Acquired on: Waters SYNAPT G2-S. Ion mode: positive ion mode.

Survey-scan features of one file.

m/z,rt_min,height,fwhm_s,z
171.145,2.59,2.8e2,4,-
209.923,2.59,2.6e2,13,-
78.977,2.59,1.1e2,5,-
126.980,2.60,2.6e2,13,-
152.972,2.60,1.5e2,7,-
140.990,2.60,1.4e2,12,-
131.996,2.60,1.2e2,9,-
182.953,2.60,6.8e1,3,-
136.924,2.61,2.9e2,3,-
125.980,2.61,2.4e2,3,-
105.025,2.61,2.0e2,7,-
241.880,2.61,1.6e2,12,-
309.936,2.61,7.2e1,8,-
130.959,2.61,7.1e1,4,-
141.977,2.61,2.4e2,5,-
246.857,2.61,1.7e2,14,-
112.961,2.61,1.1e2,7,-
93.967,2.62,1.6e2,4,-
140.955,2.62,1.2e2,4,-
137.957,2.63,3.7e2,16,-
161.090,2.63,2.5e2,12,-
413.274,2.63,1.6e2,6,-
131.075,2.63,1.3e2,23,-
193.912,2.63,1.2e2,5,-
190.930,2.64,2.8e2,5,-
120.004,2.66,1.5e2,12,-
116.925,2.66,9.2e1,8,-
173.072,2.66,2.8e2,3,-
138.963,2.66,1.5e2,4,-
90.969,2.66,9.0e1,9,-
115.957,2.66,8.7e1,5,-
159.961,2.66,7.9e1,4,-
192.942,2.67,2.1e2,4,-
284.236,2.67,1.6e2,7,-
135.074,2.67,1.5e2,1,-
357.842,2.67,1.5e2,6,-
131.943,2.67,8.3e1,7,-
142.957,2.68,3.1e2,9,-
161.006,2.69,2.1e2,8,-
140.062,2.69,1.4e2,7,-
145.029,2.69,1.3e2,5,-
86.010,2.69,1.1e2,21,-
92.958,2.69,1.0e2,16,-
199.142,2.69,9.6e1,14,-
296.903,2.69,6.8e1,8,-
184.987,2.70,3.7e2,7,-
214.138,2.70,1.7e2,2,-
142.961,2.70,1.5e2,7,-
168.008,2.70,1.0e2,7,-
133.919,2.70,7.6e1,6,-
230.886,2.71,3.1e2,9,-
94.957,2.71,2.1e2,7,-
143.952,2.71,1.8e2,6,-
193.924,2.71,1.1e2,7,-
260.934,2.71,1.1e2,10,-
130.001,2.75,3.2e2,6,-
100.923,2.75,2.3e2,5,-
116.968,2.75,2.2e2,6,-
105.025,2.75,2.0e2,4,-
199.175,2.75,1.5e2,14,-
122.053,2.75,1.2e2,11,-
301.076,2.77,2.5e2,6,-
136.915,2.77,2.0e2,8,-
219.053,2.77,2.0e2,12,-
217.855,2.77,1.2e2,9,-
279.863,2.77,1.1e2,7,-
174.143,2.78,1.7e2,12,-
98.978,2.78,1.5e2,6,-
135.074,2.78,1.1e2,7,-
140.962,2.78,1.0e2,6,-
195.906,2.79,2.8e2,14,-
192.934,2.79,1.6e2,12,-
139.955,2.79,1.2e2,11,-
268.910,2.79,1.3e2,4,-
194.900,2.79,9.9e1,3,-
177.120,2.79,9.4e1,7,-
214.137,2.80,2.3e2,4,-
161.091,2.80,2.2e2,6,-
178.903,2.80,1.7e2,3,-
92.993,2.80,1.7e2,10,-
177.942,2.80,1.6e2,4,-
207.982,2.80,1.4e2,10,-
141.929,2.80,1.1e2,6,-
201.881,2.80,1.1e2,7,-
156.035,2.80,3.0e2,4,-
151.916,2.80,2.5e2,3,-
214.912,2.80,2.5e2,10,-
127.973,2.80,1.9e2,5,-
93.967,2.80,1.2e2,7,-
127.949,2.80,8.7e1,5,-
191.912,2.80,8.2e1,11,-
194.946,2.80,7.5e1,4,-
109.961,2.80,7.1e1,9,-
156.068,2.80,6.8e1,4,-
181.925,2.82,1.5e2,3,-
116.970,2.82,1.4e2,5,-
102.004,2.82,3.2e2,4,-
171.143,2.82,3.0e2,13,-
209.975,2.82,1.4e2,4,-
133.057,2.82,9.6e1,4,-
136.924,2.83,2.0e2,5,-
104.001,2.84,3.3e2,5,-
114.977,2.84,1.6e2,6,-
94.958,2.84,1.0e2,4,-
179.057,2.84,8.4e1,6,-
189.933,2.84,7.5e1,7,-
127.972,2.85,4.2e2,5,-
114.953,2.85,1.6e2,4,-
258.883,2.85,1.1e2,4,-
86.945,2.85,1.1e2,9,-
137.958,2.86,3.6e2,5,-
161.005,2.86,3.2e2,3,-
99.961,2.86,2.3e2,3,-
170.091,2.86,1.4e2,5,-
317.049,2.87,1.3e2,7,-
114.958,2.88,2.7e2,3,-
181.102,2.88,2.5e2,4,-
172.971,2.88,1.3e2,8,-
204.111,2.89,1.7e2,4,-
139.977,2.89,1.6e2,3,-
230.882,2.89,1.2e2,4,-
190.933,2.89,9.5e1,4,-
135.981,2.89,6.8e1,8,-
140.960,2.89,3.6e2,2,-
171.144,2.89,3.5e2,7,-
141.928,2.89,1.5e2,4,-
284.290,2.89,1.2e2,8,-
178.903,2.89,8.9e1,4,-
168.007,2.89,7.3e1,3,-
181.926,2.90,1.7e2,3,-
171.970,2.90,1.5e2,3,-
110.001,2.90,1.1e2,6,-
195.117,2.90,8.7e1,3,-
100.924,2.91,2.9e2,9,-
100.949,2.91,2.9e2,16,-
95.965,2.91,2.8e2,3,-
200.143,2.91,1.6e2,4,-
176.978,2.91,1.6e2,7,-
217.100,2.91,1.4e2,8,-
111.961,2.92,2.4e2,5,-
284.236,2.92,2.2e2,4,-
163.033,2.92,1.9e2,5,-
197.124,2.92,1.8e2,9,-
142.959,2.92,1.6e2,5,-
116.925,2.92,8.3e1,8,-
214.914,2.92,1.4e2,1,-
140.061,2.92,1.2e2,7,-
93.965,2.92,1.1e2,5,-
194.112,2.93,3.8e2,5,-
149.017,2.93,2.4e2,5,-
140.996,2.93,2.0e2,14,-
187.122,2.93,1.4e2,9,-
182.185,2.93,1.2e2,7,-
96.963,2.93,1.1e2,4,-
241.883,2.96,2.6e2,6,-
141.976,2.96,2.4e2,4,-
193.924,2.96,1.8e2,10,-
161.088,2.96,1.2e2,17,-
293.106,2.96,8.9e1,7,-
214.911,2.97,4.3e2,4,-
429.245,2.97,2.8e2,4,-
135.981,2.97,6.8e1,8,-
200.139,2.98,3.4e2,18,-
192.154,2.98,3.3e2,7,-
142.956,2.98,2.5e2,6,-
158.966,2.98,1.3e2,5,-
173.073,2.99,3.0e2,6,-
114.958,2.99,2.6e2,4,-
143.952,2.99,1.7e2,3,-
190.927,2.99,1.3e2,2,-
313.904,2.99,1.2e2,4,-
109.961,2.99,7.8e1,11,-
127.972,2.99,3.1e2,8,-
220.929,2.99,8.6e1,9,-
261.904,2.99,7.9e1,3,-
172.128,3.00,2.0e2,2,-
139.955,3.00,1.7e2,6,-
101.957,3.00,1.3e2,4,-
133.920,3.00,1.3e2,4,-
122.052,3.00,1.2e2,10,-
94.959,3.00,9.5e1,8,-
116.021,3.00,6.4e1,6,-
116.968,3.01,2.0e2,9,-
154.984,3.01,1.3e2,2,-
70.934,3.01,1.0e2,2,-
204.614,3.01,1.0e2,6,-
134.935,3.02,3.9e2,4,-
214.914,3.02,2.2e2,2,-
98.978,3.02,1.5e2,3,-
223.902,3.02,1.0e2,3,-
114.953,3.02,8.8e1,3,-
126.965,3.03,1.9e2,3,-
197.121,3.03,1.3e2,4,-
219.055,3.03,9.6e1,2,-
136.070,3.03,8.4e1,3,-
250.954,3.03,7.4e1,6,-
413.268,3.03,1.6e2,4,-
181.927,3.03,1.5e2,10,-
86.011,3.03,1.2e2,8,-
179.061,3.03,7.7e1,3,-
154.976,3.04,3.3e2,2,-
194.933,3.04,1.0e2,4,-
116.924,3.04,9.6e1,2,-
413.275,3.04,7.5e1,2,-
195.909,3.05,2.4e2,5,-
192.140,3.05,2.0e2,2,-
131.075,3.05,1.4e2,7,-
143.955,3.05,9.0e1,5,-
199.175,3.06,1.9e2,11,-
213.885,3.06,9.7e1,3,-
284.295,3.06,9.2e1,8,-
102.006,3.06,3.6e2,5,-
229.136,3.06,2.1e2,3,-
171.141,3.06,1.2e2,5,-
181.101,3.07,1.6e2,4,-
112.962,3.07,1.3e2,9,-
262.854,3.07,1.1e2,5,-
309.939,3.07,8.5e1,5,-
182.957,3.09,2.7e2,7,-
95.966,3.09,2.6e2,11,-
192.934,3.09,1.9e2,7,-
114.962,3.09,1.7e2,8,-
156.955,3.09,1.4e2,5,-
184.881,3.09,1.3e2,4,-
281.097,3.09,1.1e2,11,-
90.969,3.09,1.0e2,11,-
155.111,3.09,8.4e1,7,-
232.939,3.09,7.7e1,7,-
98.960,3.10,1.4e2,7,-
105.027,3.10,9.9e1,5,-
130.002,3.10,9.1e1,4,-
258.885,3.11,1.6e2,4,-
176.979,3.11,1.6e2,6,-
138.958,3.11,1.6e2,8,-
115.001,3.11,8.6e1,4,-
384.266,3.11,8.4e1,4,-
127.949,3.11,1.9e2,5,-
250.951,3.11,1.9e2,6,-
178.902,3.11,1.6e2,5,-
141.928,3.11,1.1e2,17,-
124.948,3.11,1.0e2,7,-
135.073,3.12,1.9e2,7,-
429.245,3.12,1.5e2,9,-
152.973,3.13,1.3e2,16,-
201.883,3.14,2.3e2,4,-
219.931,3.14,1.7e2,15,-
317.048,3.14,1.3e2,8,-
285.297,3.14,1.1e2,4,-
191.914,3.14,7.9e1,6,-
156.035,3.14,3.1e2,9,-
312.325,3.14,2.6e2,5,-
209.977,3.14,1.9e2,8,-
223.902,3.14,1.8e2,3,-
172.127,3.14,1.7e2,7,-
172.970,3.14,1.5e2,6,-
182.024,3.14,1.4e2,6,-
383.258,3.14,1.1e2,5,-
240.885,3.14,7.1e1,4,-
413.269,3.15,1.7e2,6,-
179.058,3.15,1.2e2,10,-
143.952,3.15,1.1e2,7,-
126.979,3.18,1.8e2,15,-
284.233,3.18,1.6e2,5,-
149.016,3.18,1.6e2,7,-
114.955,3.18,1.3e2,4,-
183.956,3.18,7.3e1,4,-
127.973,3.20,2.5e2,8,-
161.090,3.20,1.6e2,5,-
214.913,3.20,3.9e2,5,-
192.943,3.20,1.9e2,12,-
136.923,3.20,1.9e2,10,-
86.946,3.20,1.2e2,5,-
181.102,3.20,1.2e2,6,-
114.977,3.20,1.1e2,11,-
170.087,3.20,8.1e1,6,-
268.909,3.21,2.6e2,6,-
110.001,3.21,1.8e2,2,-
197.123,3.21,1.7e2,11,-
194.112,3.22,4.2e2,10,-
78.977,3.22,1.6e2,3,-
92.958,3.22,1.5e2,9,-
384.268,3.22,9.8e1,4,-
181.117,3.22,6.8e1,6,-
270.882,3.22,5.6e1,4,-
154.976,3.22,3.1e2,10,-
91.046,3.22,1.3e2,11,-
202.890,3.22,1.0e2,2,-
139.981,3.23,3.8e2,26,-
200.140,3.23,3.1e2,4,-
142.955,3.23,1.9e2,8,-
140.063,3.23,1.3e2,6,-
159.109,3.23,1.2e2,7,-
260.934,3.23,9.0e1,3,-
213.883,3.23,7.0e1,3,-
200.143,3.24,2.6e2,7,-
177.122,3.24,2.1e2,4,-
246.859,3.24,1.4e2,3,-
86.010,3.24,1.0e2,5,-
209.923,3.25,2.0e2,5,-
142.961,3.25,1.8e2,3,-
214.137,3.25,1.6e2,11,-
109.961,3.25,1.4e2,4,-
144.984,3.25,1.1e2,5,-
158.955,3.25,8.2e1,4,-
149.017,3.26,2.8e2,15,-
176.977,3.26,2.4e2,3,-
141.976,3.26,2.2e2,12,-
111.962,3.26,2.0e2,4,-
187.119,3.26,1.4e2,6,-
284.293,3.26,1.3e2,5,-
139.956,3.26,1.2e2,5,-
131.074,3.26,1.1e2,10,-
192.930,3.26,8.7e1,2,-
138.965,3.27,1.5e2,17,-
199.143,3.27,1.4e2,3,-
163.032,3.27,1.5e2,11,-
212.914,3.27,1.2e2,7,-
122.052,3.27,9.9e1,12,-
184.988,3.28,2.4e2,4,-
92.993,3.28,1.5e2,5,-
219.931,3.29,1.8e2,7,-
171.142,3.29,1.7e2,9,-
170.112,3.29,7.9e1,7,-
140.960,3.30,2.2e2,8,-
114.960,3.30,2.2e2,4,-
413.272,3.30,2.2e2,3,-
429.246,3.30,1.9e2,3,-
133.919,3.30,1.5e2,4,-
116.925,3.30,1.4e2,4,-
192.934,3.30,1.4e2,3,-
127.948,3.30,1.3e2,8,-
383.261,3.30,1.1e2,4,-
96.930,3.30,1.1e2,3,-
173.072,3.32,2.4e2,5,-
184.984,3.32,1.8e2,1,-
230.886,3.33,3.2e2,7,-
184.990,3.33,1.5e2,1,-
384.263,3.33,5.6e1,4,-
174.142,3.33,1.1e2,4,-
104.001,3.34,3.1e2,6,-
136.923,3.34,1.8e2,13,-
161.089,3.34,1.7e2,8,-
118.079,3.34,1.6e2,11,-
192.141,3.34,1.6e2,5,-
93.967,3.34,8.7e1,6,-
192.943,3.34,1.9e2,4,-
141.929,3.34,1.7e2,5,-
279.862,3.35,1.1e2,6,-
301.074,3.35,3.8e2,9,-
184.987,3.35,2.8e2,5,-
138.959,3.35,1.7e2,7,-
131.075,3.35,8.3e1,5,-
114.976,3.35,6.8e1,6,-
176.978,3.39,2.7e2,5,-
126.964,3.39,2.3e2,6,-
111.085,3.39,1.7e2,4,-
199.146,3.39,1.6e2,6,-
312.325,3.39,1.1e2,5,-
115.972,3.39,8.6e1,7,-
134.936,3.39,2.9e2,7,-
214.911,3.39,2.4e2,6,-
139.957,3.39,1.5e2,8,-
309.185,3.39,7.3e1,5,-
207.980,3.40,1.1e2,5,-
140.061,3.40,1.1e2,8,-
136.069,3.40,8.0e1,3,-
375.849,3.40,5.7e1,2,-
130.001,3.41,1.9e2,4,-
246.862,3.41,1.1e2,5,-
140.954,3.41,9.8e1,3,-
413.272,3.41,3.3e2,2,-
195.907,3.41,2.9e2,4,-
192.945,3.41,1.7e2,3,-
181.102,3.41,1.2e2,8,-
122.052,3.42,1.5e2,3,-
284.234,3.42,9.8e1,3,-
177.121,3.43,1.2e2,5,-
134.020,3.43,1.0e2,6,-
96.964,3.43,8.0e1,5,-
136.915,3.43,2.7e2,2,-
268.906,3.43,2.0e2,4,-
229.137,3.43,1.5e2,9,-
209.923,3.43,3.2e2,4,-
137.957,3.43,2.9e2,11,-
162.931,3.43,1.3e2,12,-
161.090,3.44,2.0e2,2,-
141.929,3.44,1.6e2,2,-
317.051,3.44,1.3e2,5,-
150.908,3.44,1.1e2,12,-
92.992,3.44,1.1e2,6,-
90.969,3.44,1.0e2,4,-
246.858,3.44,1.8e2,13,-
168.949,3.44,1.2e2,3,-
172.971,3.44,8.7e1,3,-
180.061,3.44,5.9e1,2,-
154.978,3.45,3.1e2,3,-
131.922,3.45,2.2e2,4,-
116.968,3.45,1.9e2,3,-
92.959,3.45,1.1e2,2,-
214.913,3.46,2.7e2,8,-
